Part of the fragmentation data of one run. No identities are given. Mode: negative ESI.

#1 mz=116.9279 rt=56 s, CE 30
m/z (Th)	relative abundance
116.9279	100.0
99.9259	28.7
101.8962	1.3

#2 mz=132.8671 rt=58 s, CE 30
m/z (Th)	relative abundance
132.8671	100.0
92.2544	1.8
116.7319	1.4
74.9576	1.3
88.3301	1.3
60.3590	1.2
60.5773	1.1

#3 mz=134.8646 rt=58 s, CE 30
m/z (Th)	relative abundance
134.8647	100.0
126.0785	1.4
55.5654	1.3
54.2983	1.3
80.2292	1.2
65.5481	1.2

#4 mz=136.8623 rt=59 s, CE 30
m/z (Th)	relative abundance
136.8622	100.0
92.9200	8.7
108.8991	6.5
75.9053	3.2

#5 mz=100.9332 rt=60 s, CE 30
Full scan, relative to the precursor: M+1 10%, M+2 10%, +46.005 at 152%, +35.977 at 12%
m/z (Th)	relative abundance
99.9257	100.0
100.9332	91.9
100.9041	16.4
100.9675	10.3

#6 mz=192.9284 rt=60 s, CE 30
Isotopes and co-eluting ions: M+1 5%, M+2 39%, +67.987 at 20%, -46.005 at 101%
m/z (Th)	relative abundance
90.9336	100.0
152.9948	26.4

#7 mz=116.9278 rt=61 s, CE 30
m/z (Th)	relative abundance
116.9277	100.0
99.9258	24.0
71.7993	1.0

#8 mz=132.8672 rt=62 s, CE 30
m/z (Th)	relative abundance
132.8674	100.0
104.5236	1.6
52.9344	1.4

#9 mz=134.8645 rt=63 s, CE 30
m/z (Th)	relative abundance
134.8647	100.0
66.9989	1.3
107.1254	1.3
112.8891	1.2
80.0675	1.2

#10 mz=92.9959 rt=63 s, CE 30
m/z (Th)	relative abundance
92.9957	100.0
65.0144	21.6
87.6825	13.1
59.2976	12.4

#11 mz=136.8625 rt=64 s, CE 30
m/z (Th)	relative abundance
136.8621	100.0
92.9198	8.9
108.8988	6.0
70.0416	3.4
121.0722	3.4

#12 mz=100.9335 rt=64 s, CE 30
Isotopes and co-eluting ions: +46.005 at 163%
m/z (Th)	relative abundance
100.9332	100.0
90.4211	13.4
83.6554	13.2
94.3119	12.8
56.8522	11.4
72.6183	11.1
72.5532	10.6
51.8284	10.2

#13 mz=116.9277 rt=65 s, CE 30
m/z (Th)	relative abundance
116.9277	100.0
99.9256	22.2
73.9522	1.2
71.0796	1.2

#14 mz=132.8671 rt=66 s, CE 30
m/z (Th)	relative abundance
132.8672	100.0
115.6696	1.6
100.3247	1.4
53.6804	1.4
55.5756	1.3
51.9248	1.3
111.5749	1.3

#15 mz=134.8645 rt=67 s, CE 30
m/z (Th)	relative abundance
134.8646	100.0
66.9990	2.0
106.9180	1.7
94.8961	1.4

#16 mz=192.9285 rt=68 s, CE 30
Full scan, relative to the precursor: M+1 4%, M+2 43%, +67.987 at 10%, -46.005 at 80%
m/z (Th)	relative abundance
90.9338	100.0
152.9966	33.4
83.9012	26.4

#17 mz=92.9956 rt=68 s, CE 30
m/z (Th)	relative abundance
92.9958	100.0
78.7599	8.0
70.2132	7.8

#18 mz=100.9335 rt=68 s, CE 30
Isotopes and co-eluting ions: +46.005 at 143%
m/z (Th)	relative abundance
100.9331	100.0
98.8735	13.3

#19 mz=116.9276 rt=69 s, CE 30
m/z (Th)	relative abundance
116.9277	100.0
99.9257	24.3
82.4801	1.2
53.6581	1.2
70.6015	1.2
59.5447	1.1

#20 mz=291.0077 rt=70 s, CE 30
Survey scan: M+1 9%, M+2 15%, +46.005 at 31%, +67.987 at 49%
m/z (Th)	relative abundance
186.9981	100.0
270.9792	46.9
230.9876	37.7
155.0046	36.1
50.0296	34.1
163.9144	32.8

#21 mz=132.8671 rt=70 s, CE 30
m/z (Th)	relative abundance
132.8673	100.0
102.8899	5.5
70.4893	5.2
69.9492	5.2

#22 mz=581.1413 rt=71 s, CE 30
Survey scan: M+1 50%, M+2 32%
m/z (Th)	relative abundance
358.9938	100.0
223.0284	58.5
225.0080	53.8
342.9620	35.4
377.0036	31.6
91.0221	31.4
491.0005	26.2
239.0584	17.7
208.9757	15.3
99.0455	7.2
93.0008	7.1
464.1341	7.0
537.9309	7.0
349.8975	6.9
375.0212	6.4
243.0179	6.2
340.9813	5.7
181.8743	5.6

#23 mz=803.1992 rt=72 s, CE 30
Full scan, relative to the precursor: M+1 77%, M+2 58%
m/z (Th)	relative abundance
223.0280	100.0
165.0402	70.9
149.0087	37.1
239.0591	29.3
91.0221	27.2
93.0012	5.6
74.9909	4.5
241.0389	3.9
68.9958	3.5
209.1033	3.4

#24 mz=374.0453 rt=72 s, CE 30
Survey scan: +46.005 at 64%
m/z (Th)	relative abundance
358.0148	100.0
226.0072	22.8
374.0465	21.5
359.9945	16.1
225.0066	13.9
91.0218	6.7
283.9957	4.9
244.0183	4.0
89.0430	3.7
209.9769	3.5
208.9760	3.3
357.0147	3.3
267.9639	3.2

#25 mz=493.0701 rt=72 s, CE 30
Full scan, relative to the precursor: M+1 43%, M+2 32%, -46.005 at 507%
m/z (Th)	relative abundance
225.0077	100.0
344.9391	37.8
243.0186	19.5
208.0984	14.7
451.1140	7.1
397.8369	6.7
208.9762	6.5
297.3571	5.9
74.0298	5.7

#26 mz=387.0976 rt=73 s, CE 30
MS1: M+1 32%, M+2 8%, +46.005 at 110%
m/z (Th)	relative abundance
165.0405	100.0
307.0131	75.3
303.3567	66.1
248.9901	65.5
149.0088	61.9

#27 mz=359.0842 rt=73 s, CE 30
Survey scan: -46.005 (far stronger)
m/z (Th)	relative abundance
342.9612	100.0
207.7757	18.7
268.9408	14.3
284.9708	8.2
340.9799	8.0
266.9632	7.5
342.9184	7.1
254.9848	6.5
91.0216	6.2
89.0425	4.5
210.9541	4.2
338.9891	4.1
145.1337	4.0
74.9904	3.8

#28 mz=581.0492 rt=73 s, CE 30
m/z (Th)	relative abundance
358.9933	100.0
225.0076	55.5
342.9623	34.5
377.0040	31.5
223.0280	15.9
243.0174	12.1
490.9998	10.8
208.9753	9.1
91.0222	9.1
357.0146	6.1
239.0597	5.5
268.9437	5.0
360.9708	3.8
165.0407	3.7
340.9815	3.7

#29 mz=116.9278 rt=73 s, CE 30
m/z (Th)	relative abundance
116.9278	100.0
99.9257	26.2
58.6311	1.8
114.6362	1.6
101.2369	1.3
51.2772	1.3
92.7897	1.3
60.4816	1.2

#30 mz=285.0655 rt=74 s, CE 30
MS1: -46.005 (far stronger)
m/z (Th)	relative abundance
268.9424	100.0
266.9633	16.2
264.9883	10.8
244.9816	10.4
267.1932	9.3
223.2055	8.4
216.9871	4.0
128.9401	3.4
89.9678	3.2
171.0479	3.2

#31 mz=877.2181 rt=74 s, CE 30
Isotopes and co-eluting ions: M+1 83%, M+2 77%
m/z (Th)	relative abundance
223.0282	100.0
91.0220	63.7
165.0402	45.4
239.0592	26.5
149.0088	24.8
93.0012	11.4
74.9907	5.7
297.0473	5.0
209.1170	4.7
315.0595	3.6

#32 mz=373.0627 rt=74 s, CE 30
m/z (Th)	relative abundance
357.0143	100.0
225.0067	40.4
358.9936	17.1
208.9760	8.0
243.0176	6.0
282.9951	5.5
91.0221	5.5
266.9640	5.2
150.9873	4.7
89.0429	4.4
223.0284	4.4
340.9824	3.3

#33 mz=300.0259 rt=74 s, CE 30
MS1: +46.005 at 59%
m/z (Th)	relative abundance
300.0258	100.0
283.9955	74.9
267.9604	8.4
150.9875	5.8
151.9875	4.3
282.9939	4.1
282.0148	3.5
150.0085	3.4
59.0134	3.2
253.2526	2.5
149.0083	2.3

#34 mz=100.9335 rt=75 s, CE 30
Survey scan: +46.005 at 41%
m/z (Th)	relative abundance
100.9334	100.0
82.0625	12.8
57.0343	12.6

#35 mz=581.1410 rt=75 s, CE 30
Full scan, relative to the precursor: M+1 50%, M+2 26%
m/z (Th)	relative abundance
358.9935	100.0
225.0075	46.9
377.0037	30.3
342.9619	27.4
208.9764	9.1
243.0187	8.9
208.0784	7.8
223.0281	7.7
357.0129	6.1
268.9426	4.2
360.9724	3.6
91.0221	3.5
491.0001	3.5
68.9957	3.3

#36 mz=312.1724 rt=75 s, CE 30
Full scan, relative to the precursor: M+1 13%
m/z (Th)	relative abundance
312.1723	100.0
183.0117	4.4
184.0150	3.8
91.0220	0.7
303.3473	0.5
78.0428	0.5

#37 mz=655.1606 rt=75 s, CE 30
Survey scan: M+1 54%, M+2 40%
m/z (Th)	relative abundance
284.9748	100.0
299.0270	97.6
451.0238	92.5
91.0220	72.3
433.0147	50.7
165.0399	49.9
225.0071	48.9
282.9950	38.9
149.0089	16.5
358.9909	14.5
223.0275	14.5
57.0345	12.4
486.3674	11.0
93.0010	10.6
72.8766	9.7

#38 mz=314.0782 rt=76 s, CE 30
m/z (Th)	relative abundance
91.0222	100.0
93.0014	18.8
92.0209	17.7
74.9909	9.3
298.0482	3.6

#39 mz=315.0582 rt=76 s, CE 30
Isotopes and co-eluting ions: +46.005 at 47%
m/z (Th)	relative abundance
91.0221	100.0
93.0191	29.7
223.0283	25.0
283.1101	20.2
93.0013	17.4
225.0070	13.0
297.0473	11.9
74.9909	10.8
92.0216	8.0
315.0614	7.0
297.2459	5.0
299.0458	4.7
254.9870	4.3
83.0502	4.2
93.0254	4.2
187.1335	3.9
274.9928	3.0

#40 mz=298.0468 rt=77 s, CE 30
m/z (Th)	relative abundance
298.0482	100.0
265.9850	24.7
149.0091	17.8
150.0088	14.4
282.0161	13.2
184.0150	7.0
183.0111	6.4
283.9951	4.4
224.0294	2.4
264.9843	2.3
210.0929	1.7
210.0731	1.5
185.0225	1.2
281.3538	1.2
74.9909	1.1
263.7262	1.1

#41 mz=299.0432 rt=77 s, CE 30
m/z (Th)	relative abundance
282.9951	100.0
150.9884	16.2
266.9604	13.7
208.9760	5.7
149.0091	5.1
281.0151	3.4
253.2537	3.0

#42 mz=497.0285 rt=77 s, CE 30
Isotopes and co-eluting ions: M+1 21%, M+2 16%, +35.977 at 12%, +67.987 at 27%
m/z (Th)	relative abundance
451.0257	100.0
284.9747	59.7
433.0129	49.6
319.9465	22.6
268.2322	22.3

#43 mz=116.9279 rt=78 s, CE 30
m/z (Th)	relative abundance
116.9277	100.0
99.9256	24.8
97.0386	1.7

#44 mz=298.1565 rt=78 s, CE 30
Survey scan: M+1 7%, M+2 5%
m/z (Th)	relative abundance
298.1564	100.0
265.9850	5.1
184.0154	3.9
149.0090	3.9
183.0112	3.2
282.0160	3.1
150.0090	2.8
282.9955	1.0
185.0219	0.8

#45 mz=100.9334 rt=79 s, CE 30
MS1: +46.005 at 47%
m/z (Th)	relative abundance
100.9335	100.0
99.2745	10.9
62.6681	10.4

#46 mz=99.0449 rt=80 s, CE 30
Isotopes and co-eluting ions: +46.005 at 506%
m/z (Th)	relative abundance
57.0343	100.0
99.0453	24.0
57.1725	6.0
97.1909	5.5
79.8166	5.3
63.2458	5.2

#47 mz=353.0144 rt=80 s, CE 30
m/z (Th)	relative abundance
299.0269	100.0
225.0069	24.0
96.9604	14.0
67.9269	10.7
292.9814	10.7
282.9943	10.3
236.0415	10.2
183.0118	9.6
173.8881	9.4
89.0551	9.2

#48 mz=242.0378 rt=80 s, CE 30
m/z (Th)	relative abundance
225.1496	100.0
181.1594	74.5
224.0289	23.1
224.1657	17.4
198.1858	4.7

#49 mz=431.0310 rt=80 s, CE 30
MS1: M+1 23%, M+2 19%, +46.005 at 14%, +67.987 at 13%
m/z (Th)	relative abundance
282.9955	100.0
112.9847	20.6
431.0294	10.8
68.9958	9.7
187.0970	6.9
125.0968	3.9
301.0047	3.7
87.0085	3.6
357.0151	3.3

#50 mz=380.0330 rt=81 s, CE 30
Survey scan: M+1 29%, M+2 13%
m/z (Th)	relative abundance
61.9883	100.0
361.9919	23.8
317.0516	20.7

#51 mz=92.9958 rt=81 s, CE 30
m/z (Th)	relative abundance
92.9957	100.0
65.0144	63.1
65.9986	14.4
64.0068	10.2

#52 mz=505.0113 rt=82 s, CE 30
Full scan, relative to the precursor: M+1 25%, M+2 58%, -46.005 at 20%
m/z (Th)	relative abundance
358.9946	100.0
284.9731	79.5
451.0237	47.0
282.9957	28.7
433.0124	26.0
377.0015	24.0
302.9855	18.7
87.0085	18.4
342.9621	16.7
348.9982	16.3
68.8866	13.5

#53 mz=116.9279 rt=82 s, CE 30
m/z (Th)	relative abundance
116.9279	100.0
99.9259	24.2
57.9677	1.6

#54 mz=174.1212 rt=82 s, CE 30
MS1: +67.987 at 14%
m/z (Th)	relative abundance
59.0136	100.0
60.0171	34.3
174.1214	23.6
154.9927	11.2
115.9194	8.2
116.9278	7.1
94.0380	6.9
158.1644	6.4
128.1161	5.9
99.9255	5.2
106.8556	5.2

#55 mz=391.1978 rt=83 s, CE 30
m/z (Th)	relative abundance
391.1972	100.0
57.0345	86.5
87.0089	79.0
333.1549	75.6
266.9862	69.3
95.0500	47.3
113.0604	33.9
97.0665	29.4
330.9821	27.8
299.1511	26.8
99.0454	26.2
302.9845	25.3
150.0804	22.5
104.9182	22.1
57.0871	21.7

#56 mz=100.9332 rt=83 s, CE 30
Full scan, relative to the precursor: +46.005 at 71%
m/z (Th)	relative abundance
100.9332	100.0
70.0302	12.3
73.0051	12.1
50.9750	11.3
89.0080	11.1

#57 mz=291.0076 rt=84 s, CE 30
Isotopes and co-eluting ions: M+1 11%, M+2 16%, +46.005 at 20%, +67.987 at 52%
m/z (Th)	relative abundance
186.9983	100.0
207.0053	83.8
80.9653	59.3
270.9788	36.6
52.0794	24.9
115.1237	23.7

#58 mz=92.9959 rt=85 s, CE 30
m/z (Th)	relative abundance
92.9957	100.0
65.0145	9.5
72.0228	6.3
81.1046	6.1
87.9033	5.9

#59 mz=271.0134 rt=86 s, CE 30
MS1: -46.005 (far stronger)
m/z (Th)	relative abundance
186.9995	100.0
250.9936	98.3
227.1303	96.7
204.9892	85.4
87.0088	82.3
231.0075	67.4
183.8506	57.4
59.0137	57.2
137.9141	55.8
166.9916	55.6
104.0926	46.7

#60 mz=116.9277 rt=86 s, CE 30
m/z (Th)	relative abundance
116.9279	100.0
99.9259	32.5
73.0294	3.3
95.0162	2.6

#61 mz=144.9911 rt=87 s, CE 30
m/z (Th)	relative abundance
104.9953	100.0
59.0135	69.7
80.9955	66.1
61.0071	55.8
87.0834	47.1
81.0426	43.5

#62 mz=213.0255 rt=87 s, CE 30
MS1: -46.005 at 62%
m/z (Th)	relative abundance
192.9901	100.0
173.0019	35.8
118.8946	31.3
164.9956	30.0
193.0083	29.3
112.9850	22.6
134.0061	20.1
139.8647	19.3
60.0204	18.1
142.0910	17.1

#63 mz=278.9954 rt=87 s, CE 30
m/z (Th)	relative abundance
238.9938	100.0
259.0013	50.7
234.1016	28.4

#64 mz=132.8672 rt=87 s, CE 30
m/z (Th)	relative abundance
132.8673	100.0
106.6710	3.8
73.5776	3.6
86.6201	3.6
68.3235	3.5
70.3670	3.3
62.3904	3.3
60.5879	3.2
50.0039	3.1

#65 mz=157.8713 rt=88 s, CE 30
m/z (Th)	relative abundance
157.8710	100.0
57.9755	98.2
59.9717	6.1
68.5410	4.4
81.7586	4.2

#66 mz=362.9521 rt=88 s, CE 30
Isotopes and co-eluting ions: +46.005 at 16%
m/z (Th)	relative abundance
344.9407	100.0
346.9190	64.9
362.9488	46.7
270.9220	20.8
60.0588	3.5

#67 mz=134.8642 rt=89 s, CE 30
m/z (Th)	relative abundance
134.8648	100.0
53.0675	2.3
115.0675	2.2
56.9502	1.9

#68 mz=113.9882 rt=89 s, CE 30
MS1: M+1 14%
m/z (Th)	relative abundance
68.9960	100.0
69.9993	93.2
101.0784	12.0
54.3401	9.7

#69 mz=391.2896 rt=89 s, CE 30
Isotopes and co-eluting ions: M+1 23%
m/z (Th)	relative abundance
112.9846	100.0
199.1699	94.6
266.9862	75.4
68.9959	51.3
302.1754	39.1
351.3114	36.0
210.9141	34.2

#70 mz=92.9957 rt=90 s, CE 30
m/z (Th)	relative abundance
92.9958	100.0
76.1151	12.7
62.8465	11.5
86.0584	11.4
53.3848	11.4
53.6314	10.2

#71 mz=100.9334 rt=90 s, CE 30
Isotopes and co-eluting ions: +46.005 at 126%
m/z (Th)	relative abundance
100.9331	100.0
72.9809	22.3
50.9984	19.8

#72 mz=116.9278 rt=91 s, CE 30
m/z (Th)	relative abundance
116.9279	100.0
99.9259	26.1
104.1615	2.0
58.6187	1.9
97.7460	1.8

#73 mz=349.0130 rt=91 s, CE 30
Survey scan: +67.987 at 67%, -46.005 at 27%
m/z (Th)	relative abundance
181.0076	100.0
161.0018	54.6
251.8787	50.4
71.8951	49.1
120.9249	43.9

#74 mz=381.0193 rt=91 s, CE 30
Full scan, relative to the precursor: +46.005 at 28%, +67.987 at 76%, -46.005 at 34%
m/z (Th)	relative abundance
209.0402	100.0
114.0774	43.4
193.0081	41.7
340.9955	39.4
112.9529	36.7
172.1730	36.4
161.0649	36.1

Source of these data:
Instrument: Thermo Q Exactive HF hybrid Orbitrap
This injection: run type: pooled QC; chromatography: HILIC; XBridge BEH Amide (100 x 2.1mm,2.5um); material: HEK cells
Study: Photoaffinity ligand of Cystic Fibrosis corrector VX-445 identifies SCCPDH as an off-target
